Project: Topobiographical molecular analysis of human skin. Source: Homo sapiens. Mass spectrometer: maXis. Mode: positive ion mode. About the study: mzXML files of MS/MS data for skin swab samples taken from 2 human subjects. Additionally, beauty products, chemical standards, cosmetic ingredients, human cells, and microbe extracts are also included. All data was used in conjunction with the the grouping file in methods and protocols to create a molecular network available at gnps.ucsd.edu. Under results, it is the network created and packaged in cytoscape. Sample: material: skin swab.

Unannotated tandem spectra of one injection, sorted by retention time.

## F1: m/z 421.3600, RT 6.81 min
peak_mz|I
133.0852|397
134.0889|115
151.0927|72
175.0027|49
177.1135|196
195.1202|69
221.1341|105
227.2370|65
239.1485|999
240.1528|139
252.1678|69
271.2663|77
294.1313|87
345.2216|47

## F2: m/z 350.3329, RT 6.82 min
peak_mz|I
89.0603|72
107.0721|44
113.1297|79
133.0869|234
134.0879|44
149.1327|44
151.0966|999
152.1020|94
153.1030|87
183.2114|70
195.1369|47
307.2579|44
333.3001|456
334.3052|115

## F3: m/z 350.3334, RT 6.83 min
peak_mz|I
107.0681|39
113.1358|66
127.1482|37
128.1525|39
132.9585|42
133.0860|194
151.0962|999
152.0993|133
183.2141|61
194.1936|39
263.2274|42
283.0231|39
333.2997|425
334.3083|126

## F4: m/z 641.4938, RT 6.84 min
peak_mz|I
127.1464|226
133.0844|999
177.1114|766
183.2093|399
221.1382|748
265.1630|279
271.2638|314
309.1847|293
315.2888|699
325.1945|251
353.2105|328
371.2189|247
459.2789|773
460.2823|236

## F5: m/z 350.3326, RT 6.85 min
peak_mz|I
89.0904|69
105.0755|67
133.0855|103
134.0867|43
145.0141|49
151.0963|999
152.1014|88
155.1041|47
253.1793|43
289.2725|43
333.2987|219
334.2985|73
342.2246|45
348.2133|49

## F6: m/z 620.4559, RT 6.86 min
peak_mz|I
105.0321|534
163.0736|534
179.0743|581
213.1269|534
251.1574|581
337.1126|999
355.2763|558
399.3000|952
440.3208|534
479.2683|999
600.4639|697
606.4241|604
616.4944|790
618.7917|534

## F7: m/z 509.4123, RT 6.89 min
peak_mz|I
133.0862|752
177.1140|580
183.2101|174
227.2329|106
239.1474|212
271.2615|103
283.1705|180
284.1706|162
315.2922|174
327.2015|999
328.2010|256
465.3763|118
467.7966|112
509.4052|454

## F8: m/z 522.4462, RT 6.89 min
peak_mz|I
133.0853|149
145.1214|174
177.1124|88
183.2078|36
221.1355|194
239.1479|95
265.1617|101
271.2639|113
283.1760|51
309.1910|80
315.2884|164
327.2016|532
509.4037|999
510.4087|44

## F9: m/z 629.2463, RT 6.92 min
peak_mz|I
105.0362|999
109.0636|479
127.0753|479
133.1076|562
177.1107|479
193.0840|520
223.1731|479
272.2131|541
337.8064|479
371.0998|500
509.3990|500
517.9524|583
592.4039|479
627.4578|749

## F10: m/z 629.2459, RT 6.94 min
peak_mz|I
163.0747|634
164.0779|846
165.0834|519
177.1081|615
194.1244|596
221.1185|500
261.1073|807
262.1174|461
273.2278|461
337.1013|999
377.4124|500
507.1846|480
591.3640|538
605.8123|500

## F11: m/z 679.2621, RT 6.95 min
peak_mz|I
225.0455|69
281.0096|60
282.2409|60
335.1621|72
337.1036|685
338.1089|165
339.1024|101
341.2763|55
365.1343|999
366.1400|376
487.3433|62
637.0626|57
657.7036|60
677.4803|266

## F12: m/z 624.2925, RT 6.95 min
peak_mz|I
105.0349|164
105.0714|182
155.0991|113
163.0757|999
164.0758|156
221.1167|211
255.2309|142
311.2520|105
318.2003|120
325.1903|105
337.0998|432
369.1239|171
427.1773|200
620.4495|160

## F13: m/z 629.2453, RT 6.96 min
peak_mz|I
163.0757|999
181.0407|438
256.2454|420
261.1100|823
279.2324|491
283.2560|438
315.2913|508
337.1011|964
464.4161|456
575.2427|491
625.3477|473
626.3812|578
626.4753|543
626.9299|473

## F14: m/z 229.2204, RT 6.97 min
peak_mz|I
91.0605|264
101.0614|253
103.0744|999
105.0299|391
115.9651|299
117.0901|540
125.0962|321
145.1232|287
149.0616|344
159.1316|321
163.9433|264
173.1529|264
191.1811|333
227.1173|299

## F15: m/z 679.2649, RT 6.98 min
peak_mz|I
112.0776|65
131.0733|95
337.1054|445
338.1042|72
339.7167|65
365.1361|999
366.1376|184
367.1443|77
381.2345|63
452.2568|63
568.2867|65
667.4559|91
675.4632|91
676.4870|186

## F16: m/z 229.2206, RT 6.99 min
peak_mz|I
89.0595|232
95.0849|272
103.0743|999
109.1010|368
111.0820|296
117.0904|807
131.1104|352
139.1154|288
145.1228|248
145.9278|240
149.0613|272
159.1433|328
160.1391|240
209.1946|272

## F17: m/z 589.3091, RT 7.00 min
peak_mz|I
155.1015|65
282.1266|67
285.1761|67
303.1796|84
305.2466|57
313.2398|61
337.1063|71
381.3121|65
385.1619|101
535.4340|63
551.3635|115
569.3745|99
587.3878|69
589.3008|999

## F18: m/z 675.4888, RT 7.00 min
peak_mz|I
102.0725|63
133.0864|141
144.0790|71
146.0926|66
163.0757|96
243.0941|94
337.1039|515
338.1062|85
343.1647|101
365.1349|999
366.1400|270
667.4677|101
672.5128|78
673.4689|73

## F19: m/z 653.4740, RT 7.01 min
peak_mz|I
133.0858|122
155.0966|54
177.1120|56
178.9944|57
337.1038|999
338.1066|466
365.1346|74
366.1411|63
377.2167|59
615.4326|56
644.9479|92
645.4460|76
650.6697|56
651.4174|56

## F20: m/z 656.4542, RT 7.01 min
peak_mz|I
124.0806|136
133.0879|178
166.0889|136
177.1116|155
188.0963|120
221.1325|151
283.1702|105
338.1112|147
346.2420|105
644.9523|128
648.3235|105
653.4617|999
653.9629|743
654.4595|511

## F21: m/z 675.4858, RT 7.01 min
peak_mz|I
90.9486|60
111.1218|54
133.0845|116
161.1345|52
163.0754|108
199.0897|58
337.1036|588
338.1089|116
343.1667|54
360.1757|82
365.1347|999
367.2411|58
503.7867|58
549.4239|54

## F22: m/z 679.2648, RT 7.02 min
peak_mz|I
133.1007|60
163.0731|62
177.1145|64
262.1477|51
313.1624|57
337.1045|697
338.1006|149
365.1366|999
366.1388|279
367.1442|128
385.1696|53
408.9398|57
440.8799|62
670.9513|55

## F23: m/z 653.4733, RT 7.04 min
peak_mz|I
131.0691|50
217.1192|45
301.2713|45
312.3043|43
337.1051|999
338.1045|238
339.1072|78
365.1391|160
366.1419|56
377.2150|69
438.1951|45
575.4144|58
586.8751|49
611.3793|70

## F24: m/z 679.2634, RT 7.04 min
peak_mz|I
105.0294|45
124.0850|45
124.1160|52
194.9451|47
337.1049|448
338.1118|139
365.1354|999
366.1379|159
367.1377|66
447.1688|47
675.4550|71
676.4321|52
676.4653|47
677.3529|62

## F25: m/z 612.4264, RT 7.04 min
peak_mz|I
131.0691|89
133.0852|134
337.1206|98
395.3685|86
531.3867|597
532.3876|204
533.3882|84
600.9240|204
601.4213|154
601.9152|132
603.9161|91
609.4368|999
609.9335|870
610.4423|418

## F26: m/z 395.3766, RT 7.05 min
peak_mz|I
105.0683|193
131.0859|123
133.0874|289
145.0994|289
177.1110|208
183.2148|147
195.1233|999
196.1265|127
199.1441|135
271.2657|174
275.2744|135
289.2876|131
377.3221|590
378.3280|625

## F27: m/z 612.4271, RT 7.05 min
peak_mz|I
102.0664|85
133.0862|109
177.1145|91
337.1069|203
531.3833|507
532.3875|197
600.9191|228
601.4217|246
601.9286|127
603.4043|94
603.8975|109
609.4358|999
609.9390|992
610.4371|759

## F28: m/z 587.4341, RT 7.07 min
peak_mz|I
102.0688|287
133.0861|640
177.1105|116
241.2499|123
261.1050|205
289.1660|113
349.7748|140
365.1438|147
509.4149|130
578.9108|999
579.4058|476
579.9105|202
581.3885|359
581.8831|120

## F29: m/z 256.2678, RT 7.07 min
peak_mz|I
134.9746|317
135.1225|433
141.1114|317
161.1043|333
163.0753|300
173.1715|383
213.9252|999
215.0170|383
219.1698|300
219.8351|350
231.9585|367
233.8902|266
239.1310|333

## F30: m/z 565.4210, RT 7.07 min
peak_mz|I
117.0915|166
133.0866|350
221.1388|149
254.0343|145
261.1004|193
377.2123|250
394.2055|184
556.8981|999
557.3953|644
557.9006|438
558.4010|180
559.3752|245
559.8741|228
563.3458|145

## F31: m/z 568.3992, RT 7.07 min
peak_mz|I
102.0685|108
133.0863|182
144.0770|86
177.1119|118
333.1837|98
556.8952|332
557.3998|215
557.9016|186
558.4016|94
559.3735|120
559.8690|109
565.4103|863
565.9093|999
566.4105|427

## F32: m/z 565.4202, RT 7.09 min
peak_mz|I
117.0914|120
133.0846|378
146.0923|168
175.0974|126
177.1118|165
377.2111|108
419.2211|108
498.4854|123
534.9096|108
556.8994|999
557.3955|582
557.8960|318
559.3715|309
559.8657|207

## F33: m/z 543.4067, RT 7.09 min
peak_mz|I
133.0850|422
230.1571|106
261.1046|81
305.7494|89
333.1811|92
428.2564|100
509.9868|133
534.8800|999
535.3854|439
535.8843|210
536.3798|146
537.3644|410
537.8640|144
538.3714|121

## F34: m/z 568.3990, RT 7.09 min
peak_mz|I
133.0849|215
177.1135|154
329.2960|85
377.2197|92
515.3604|82
556.8990|115
557.3945|348
557.8960|149
559.3742|179
559.8756|95
565.4102|548
565.5126|74
565.9099|999
566.4159|535

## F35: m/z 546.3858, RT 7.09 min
peak_mz|I
133.0851|302
177.1132|122
327.7627|66
333.1905|98
337.1003|122
338.1071|72
534.8843|340
535.3823|349
535.8885|69
537.3600|379
537.8610|174
543.3972|999
543.8994|780
544.3970|403

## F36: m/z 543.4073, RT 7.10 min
peak_mz|I
133.0854|228
177.1098|129
199.1255|79
333.1873|90
337.1043|86
437.2726|85
510.0055|167
534.8857|999
535.3823|585
535.8856|174
536.3875|90
537.3621|283
537.8611|238
540.4309|90

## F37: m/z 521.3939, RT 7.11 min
peak_mz|I
124.0814|92
133.0854|229
177.1133|103
199.1235|77
333.1835|115
414.7588|98
415.2576|85
473.3229|74
512.8711|999
513.3723|429
513.8701|240
514.3794|172
515.3453|405
515.8489|207

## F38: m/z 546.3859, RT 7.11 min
peak_mz|I
133.0860|186
144.0771|124
177.1124|108
276.1528|95
337.1085|190
534.8793|216
535.3868|316
535.8907|179
537.3582|181
537.8647|172
538.3648|113
543.3964|727
543.8962|999
544.4008|365

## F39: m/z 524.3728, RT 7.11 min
peak_mz|I
133.0859|162
177.1120|127
221.1365|68
333.1858|71
349.7786|70
414.7570|70
512.8717|395
513.3720|403
513.8735|272
515.3470|448
515.8477|313
521.3834|999
521.8848|749
522.3851|338

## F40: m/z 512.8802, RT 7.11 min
peak_mz|I
133.0839|999
221.1373|552
243.1562|376
276.1609|505
285.2767|576
286.2133|470
295.6907|564
406.2478|529
406.7516|540
414.7661|517
417.7404|576
504.3545|576
504.8624|423
511.3400|470

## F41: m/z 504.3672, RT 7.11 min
peak_mz|I
133.0873|221
199.1233|110
221.1404|137
243.1539|198
265.1660|84
287.1762|86
406.2447|133
406.7436|88
493.3344|483
493.8364|169
501.3639|99
501.8469|999
502.3506|384
502.8517|217

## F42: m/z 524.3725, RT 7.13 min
peak_mz|I
177.1125|131
333.1883|127
377.2243|114
406.2450|137
512.8721|405
513.3737|385
513.8662|212
515.3512|379
515.8525|483
516.3505|140
521.3831|999
521.8868|898
522.3868|359
522.8651|144

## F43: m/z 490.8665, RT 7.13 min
peak_mz|I
133.0872|508
177.1094|341
221.1406|400
243.1534|350
265.1664|341
309.1934|366
340.2046|524
384.2344|549
384.7427|524
392.7471|416
393.2481|383
397.2672|325
482.3424|999
482.8471|391

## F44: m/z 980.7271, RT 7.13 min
peak_mz|I
89.0604|500
104.0589|354
133.0893|338
228.1525|354
297.1752|451
302.9029|354
461.1910|387
555.0173|403
700.9729|371
883.6094|806
922.0461|354
963.6696|999
963.7156|983
977.6129|435

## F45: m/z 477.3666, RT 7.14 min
peak_mz|I
133.0858|167
210.1169|49
243.1499|53
329.2975|51
362.2165|141
370.7316|71
460.3277|59
461.3221|55
468.8434|999
469.3459|551
469.8465|259
470.3488|79
471.3209|438
471.8225|356

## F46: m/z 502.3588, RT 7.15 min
peak_mz|I
133.0836|323
177.1102|216
285.2707|129
392.7421|208
395.2265|147
490.8553|999
491.3623|641
491.8598|210
493.3345|755
493.8380|515
494.3343|289
499.3704|568
499.8699|678
500.3703|321

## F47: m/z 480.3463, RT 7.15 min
peak_mz|I
133.0852|101
285.2784|104
370.7317|100
373.2076|162
373.7118|83
468.8432|999
469.3460|640
469.8459|234
471.3223|692
471.8242|430
472.3273|271
477.3565|389
477.8573|325
478.3632|208

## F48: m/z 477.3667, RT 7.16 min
peak_mz|I
133.0872|83
177.1132|76
221.1403|82
265.1636|94
285.2812|65
362.2199|121
370.7356|166
373.2104|136
468.8449|999
469.3457|659
469.8481|225
470.3510|77
471.3230|435
471.8218|193

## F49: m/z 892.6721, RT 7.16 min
peak_mz|I
97.0983|250
133.0824|579
177.1137|420
178.1203|360
221.1337|440
265.1633|250
285.2777|480
309.1864|350
337.1234|280
483.3175|250
529.7255|290
875.6217|999
876.6277|839
877.6375|310

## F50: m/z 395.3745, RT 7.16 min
peak_mz|I
105.0680|987
107.0865|569
117.0714|395
119.0848|662
143.0834|407
145.1000|743
147.1177|569
157.1015|430
159.1163|999
165.1618|558
173.1284|651
247.2505|697
255.2081|407
315.3097|721

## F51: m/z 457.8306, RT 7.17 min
peak_mz|I
133.0861|124
177.1131|129
210.1162|98
340.2079|149
351.1990|180
438.3210|93
446.8311|669
447.3329|471
447.8313|272
449.3097|999
449.8120|294
450.3121|134
455.3448|253
455.8477|265

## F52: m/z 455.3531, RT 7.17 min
peak_mz|I
133.0852|88
177.1098|87
188.1028|53
340.2090|96
351.1963|132
351.6958|110
352.2471|57
438.3219|92
446.8315|999
447.3329|396
447.8347|138
448.3320|76
449.3101|749
449.8101|213

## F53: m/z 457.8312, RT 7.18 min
peak_mz|I
133.0853|143
232.1271|106
285.2758|106
340.2089|217
348.7204|152
351.1983|162
446.8332|650
447.3318|370
447.8329|113
449.3087|999
449.8112|488
450.3062|113
455.3439|330
455.8442|257

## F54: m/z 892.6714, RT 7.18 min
peak_mz|I
105.0327|452
117.0920|434
133.0863|999
137.1362|452
177.1139|452
203.1333|434
265.1730|641
293.1825|434
310.1891|792
600.5331|565
657.5351|452
698.8210|584
875.6311|452
877.6252|528

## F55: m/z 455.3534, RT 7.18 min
peak_mz|I
133.0852|220
141.1106|147
177.1114|179
254.1383|147
330.2390|162
348.7253|167
351.2006|182
438.8255|191
446.8319|999
447.3337|655
447.8366|300
449.3098|879
449.8089|420
450.3158|197

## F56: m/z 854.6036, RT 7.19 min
peak_mz|I
117.0726|189
117.1006|155
134.0912|155
178.1283|223
235.0485|162
321.1510|169
331.3181|162
506.3294|162
636.2245|176
833.6041|311
849.6408|189
850.6388|999
851.6370|513
852.6300|209

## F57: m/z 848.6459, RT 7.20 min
peak_mz|I
89.0603|131
133.0855|392
177.1142|257
197.2216|126
221.1331|262
285.2811|174
329.3046|196
337.1124|122
353.2132|131
485.2986|183
635.3810|188
655.4999|135
831.6039|999
832.6064|537

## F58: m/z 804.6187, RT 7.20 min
peak_mz|I
117.0918|94
133.0854|295
177.1118|123
221.1401|82
241.2501|74
285.2795|163
297.1625|82
309.1903|94
311.1917|175
329.3053|80
441.2721|78
787.5785|999
788.5786|483
789.5729|127

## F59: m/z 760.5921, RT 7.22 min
peak_mz|I
133.0852|254
177.1116|234
221.1387|117
285.2791|393
309.1904|126
327.2086|137
329.3035|267
353.2133|161
441.2714|126
547.3286|161
699.5115|101
743.5513|999
744.5504|582
745.5584|243

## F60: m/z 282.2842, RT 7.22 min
peak_mz|I
111.1166|356
125.0960|330
128.1082|345
135.1178|324
139.1068|282
149.1301|314
167.1432|309
184.1648|314
191.1796|293
212.2004|298
243.2328|775
244.2327|309
247.2422|999
265.2518|874

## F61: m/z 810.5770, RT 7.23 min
peak_mz|I
255.0875|277
281.1763|265
337.1113|349
397.1958|566
430.0793|289
490.4429|361
602.3376|277
608.4089|277
734.3643|325
773.0981|289
793.0511|313
806.6089|999
807.6224|301
808.6063|614

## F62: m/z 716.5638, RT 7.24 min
peak_mz|I
133.0849|189
177.1138|107
221.1363|86
241.2526|67
265.1611|100
285.2787|181
309.1850|62
329.3018|186
415.2630|56
441.2728|57
655.4742|64
699.5262|999
700.5246|337
701.5344|81

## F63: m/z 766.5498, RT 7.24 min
peak_mz|I
127.0394|207
190.1143|252
211.0246|207
284.1649|225
349.1897|198
352.2208|198
376.7828|207
383.8245|270
429.2507|234
572.2421|243
745.5489|342
762.5806|477
763.4409|216
763.5842|999

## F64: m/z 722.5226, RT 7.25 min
peak_mz|I
149.1035|282
224.9476|261
269.7646|261
303.9903|304
365.1301|521
367.1878|261
381.1038|543
389.2192|272
412.2074|282
505.3098|261
523.2857|326
589.4215|272
718.5557|999
719.5674|673

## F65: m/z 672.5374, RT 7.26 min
peak_mz|I
105.0348|67
133.0843|191
177.1096|200
221.1388|87
265.1659|95
285.2775|249
286.2860|73
310.1889|67
311.2057|75
329.3023|129
353.2172|111
459.2807|167
655.4949|999
656.5012|533

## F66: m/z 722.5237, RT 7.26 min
peak_mz|I
133.0861|335
134.0935|200
177.1199|184
206.1626|200
266.1451|184
307.2681|248
337.1085|200
413.8559|264
521.2653|200
701.5302|232
718.5613|999
718.6443|208
719.5539|623
720.5669|439

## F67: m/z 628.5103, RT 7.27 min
peak_mz|I
133.0874|121
177.1137|203
178.1140|89
221.1383|146
265.1665|107
285.2756|168
286.2768|118
327.2048|93
329.3039|132
415.2500|198
479.3954|98
611.4716|999
612.4754|355
613.4716|152

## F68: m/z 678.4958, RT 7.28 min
peak_mz|I
133.0915|44
135.0947|44
251.1898|44
337.1033|513
338.1084|86
365.1349|999
366.1360|216
367.1430|61
391.3168|40
593.2267|40
657.4993|89
674.5327|174
675.5356|160
676.5511|51

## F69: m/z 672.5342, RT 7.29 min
peak_mz|I
113.1326|35
133.0869|105
177.1094|40
221.1392|50
265.1711|58
315.1925|34
329.3007|35
336.1858|35
353.2180|41
383.2755|35
655.4967|307
656.4985|108
657.4843|45
672.5258|999

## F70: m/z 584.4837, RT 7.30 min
peak_mz|I
133.0851|167
177.1146|71
221.1372|185
265.1672|83
285.2763|92
309.1875|74
329.3038|79
353.2146|48
371.2282|234
372.2363|55
461.3885|47
567.4451|999
568.4484|326
569.4555|87

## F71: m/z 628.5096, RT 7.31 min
peak_mz|I
133.0885|185
177.1128|171
221.1418|150
241.2535|99
285.2773|238
286.2832|93
329.3002|95
373.3295|109
415.1924|83
415.2516|201
611.4688|999
612.4787|259
613.4738|81
614.4791|62

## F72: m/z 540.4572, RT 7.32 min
peak_mz|I
133.0850|153
177.1129|111
221.1361|63
265.1620|71
285.2769|55
286.2809|45
327.2006|182
329.3048|95
330.3070|40
435.3669|49
507.4892|56
523.4208|999
524.4221|254
525.4284|45

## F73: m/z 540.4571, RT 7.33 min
peak_mz|I
133.0859|155
177.1121|161
197.2269|41
221.1384|81
241.2530|49
265.1628|65
285.2774|160
327.2019|182
329.3050|94
435.3711|36
479.3927|39
523.4194|999
524.4225|434
525.4241|63

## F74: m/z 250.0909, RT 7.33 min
peak_mz|I
105.0341|96
169.0577|55
177.0695|62
182.0910|50
184.0874|62
190.0595|50
201.0642|55
202.0646|62
203.0723|189
204.0789|160
206.1028|52
232.0751|999
233.0796|224
233.1195|57

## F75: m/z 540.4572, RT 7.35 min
peak_mz|I
133.0859|212
177.1125|153
221.1387|92
241.2502|38
265.1643|40
285.2768|161
286.2804|80
309.1890|45
327.2009|237
328.2042|61
329.3037|117
523.4199|999
524.4232|282
525.4221|76

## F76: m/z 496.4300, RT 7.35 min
peak_mz|I
133.0856|99
161.1195|27
177.1109|122
221.1379|32
222.1459|27
241.2504|36
283.1730|187
285.2799|100
286.2756|33
329.3029|70
391.3408|35
479.3935|999
480.3958|274
481.3979|48

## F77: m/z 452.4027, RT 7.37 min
peak_mz|I
133.0848|168
134.0884|29
177.1115|104
197.2239|37
221.1361|67
239.1480|249
240.1499|78
285.2782|96
329.3029|31
391.3420|31
435.3669|999
436.3691|242
437.3755|82
452.3965|33

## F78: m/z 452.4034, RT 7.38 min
peak_mz|I
133.0865|331
177.1123|132
197.2245|58
221.1401|51
239.1495|356
240.1512|114
241.2514|47
285.2828|75
329.3025|36
347.3114|47
391.3409|43
435.3683|999
436.3698|304
437.3753|105

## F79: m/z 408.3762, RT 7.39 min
peak_mz|I
89.0603|32
111.1177|40
115.0568|30
133.0859|144
151.0993|40
177.1099|69
195.1219|428
196.1292|60
259.2422|31
285.2794|104
304.3059|44
391.3405|999
392.3444|342
393.3550|30

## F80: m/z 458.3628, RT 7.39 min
peak_mz|I
107.0865|916
142.1147|958
144.0698|999
187.1444|874
209.1167|874
221.1607|916
243.1685|916
270.0620|874
407.3049|874
424.5180|874
429.2878|916
438.2119|958
439.1365|832
455.1810|874

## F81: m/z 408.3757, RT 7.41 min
peak_mz|I
95.0829|51
107.0714|57
117.0898|51
133.0867|123
151.0989|53
177.1126|93
195.1230|540
196.1260|133
263.1498|59
285.2766|63
365.1276|73
391.3416|999
392.3463|295
393.3515|53

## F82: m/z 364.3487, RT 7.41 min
peak_mz|I
95.0868|74
105.0341|71
107.0697|84
113.1326|130
127.1537|68
133.0850|403
151.0967|999
197.2202|87
241.2511|105
243.0997|177
264.2315|87
285.2804|118
347.3175|611
348.3174|183

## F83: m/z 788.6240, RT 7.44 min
peak_mz|I
115.1101|436
117.0920|310
119.0820|338
169.0954|295
173.1522|859
175.1310|352
197.0078|366
231.1907|999
289.2382|310
291.2091|352
347.2705|478
431.2305|352
462.3530|338
771.5774|535

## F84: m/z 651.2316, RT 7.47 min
peak_mz|I
163.0789|76
206.0058|100
215.1317|100
236.9516|80
244.1245|76
245.1353|86
252.1931|100
253.1382|76
337.1054|999
338.1065|308
366.1219|80
483.3002|97
499.8939|90
572.2567|80

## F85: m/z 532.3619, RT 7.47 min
peak_mz|I
119.0821|87
124.9971|84
133.0873|91
270.8730|84
285.2769|80
339.0136|80
370.7132|87
435.3677|999
436.3680|196
447.0851|87
449.3246|80
452.3964|377
453.3968|105
530.2888|84

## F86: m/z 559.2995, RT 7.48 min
peak_mz|I
126.9454|442
142.9408|845
142.9693|557
144.9358|500
231.0327|461
239.0744|461
276.1542|500
309.2836|788
337.1964|461
391.2934|999
434.1631|461
439.3374|538
455.3470|768
480.4257|634

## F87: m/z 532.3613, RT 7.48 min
peak_mz|I
93.0695|64
124.9949|69
175.1395|87
263.2468|69
329.2908|69
330.3272|69
435.3680|999
436.3724|344
437.3700|95
452.3934|540
453.3948|113
454.4002|75
457.3406|121
528.9114|66

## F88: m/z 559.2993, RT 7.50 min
peak_mz|I
125.1327|198
144.0770|222
144.9399|230
177.1319|198
199.1298|190
296.2195|222
298.2180|198
299.2491|190
309.2795|999
338.2489|190
344.2508|206
479.4088|198
498.4989|198
557.3103|309

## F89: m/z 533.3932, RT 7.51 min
peak_mz|I
294.2005|258
309.2767|999
435.3646|804
452.3944|960
453.3992|577
457.3477|812
481.2567|211
524.8723|546
525.3746|859
525.8665|374
527.3436|320
527.8514|312
528.3463|203
531.3459|289

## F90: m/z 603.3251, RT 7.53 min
peak_mz|I
142.9366|445
261.1130|533
277.2125|233
283.1101|255
283.1803|248
325.2029|255
347.2600|255
365.1340|810
435.2979|212
479.3572|233
483.3651|999
484.3691|554
499.3603|387
524.4372|212

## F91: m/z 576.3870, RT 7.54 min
peak_mz|I
108.0517|90
113.1305|90
133.0884|165
188.1018|90
249.1770|105
261.1115|143
283.1782|158
337.1048|267
365.1350|146
366.1407|113
479.3921|443
480.3910|173
496.4210|999
497.4278|436
